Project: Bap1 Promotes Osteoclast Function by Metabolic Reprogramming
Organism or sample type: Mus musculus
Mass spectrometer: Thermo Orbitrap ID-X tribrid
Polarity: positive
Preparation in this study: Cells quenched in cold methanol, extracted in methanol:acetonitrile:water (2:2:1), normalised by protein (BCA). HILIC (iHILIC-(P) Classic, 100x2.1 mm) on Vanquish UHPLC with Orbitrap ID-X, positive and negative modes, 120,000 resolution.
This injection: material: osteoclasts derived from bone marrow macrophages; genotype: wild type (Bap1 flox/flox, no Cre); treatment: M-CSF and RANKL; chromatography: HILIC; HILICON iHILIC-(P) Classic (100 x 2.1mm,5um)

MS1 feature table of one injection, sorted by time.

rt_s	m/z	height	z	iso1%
263	184.072	4.1e4	-	-
263	503.246	3.8e4	-	-
263	464.261	3.0e4	-	-
263	473.235	2.2e4	-	-
263	555.325	2.0e4	-	-
263	279.163	1.9e4	-	-
263	151.087	1.6e4	-	-
265	472.324	1.8e5	1	22
265	360.188	1.0e5	-	-
265	530.330	8.6e4	1	28
265	531.350	7.8e4	1	28
265	200.237	6.8e4	-	-
265	650.853	5.7e4	2	61
265	694.346	5.4e4	2	75
265	520.754	4.5e4	-	-
265	249.674	4.3e4	-	-
265	310.140	3.9e4	-	-
265	733.366	3.7e4	-	-
265	770.939	3.1e4	-	-
265	538.263	3.0e4	-	-
265	420.209	2.8e4	-	-
265	557.366	2.6e4	-	-
265	609.288	2.5e4	-	-
265	459.245	2.2e4	-	-
265	557.319	2.1e4	-	-
265	720.055	1.6e4	-	-
265	716.026	1.5e4	-	-
265	169.097	1.2e4	-	-
265	505.048	1.2e4	-	-
266	458.309	2.0e5	1	22
266	559.356	1.8e5	1	29
266	177.087	1.6e5	-	-
266	393.051	1.5e5	-	-
266	497.060	8.8e4	-	-
266	345.177	4.6e4	-	-
266	403.255	4.5e4	-	-
266	534.231	3.9e4	-	-
266	337.051	3.7e4	-	-
266	561.319	3.1e4	-	-
266	275.160	2.8e4	-	-
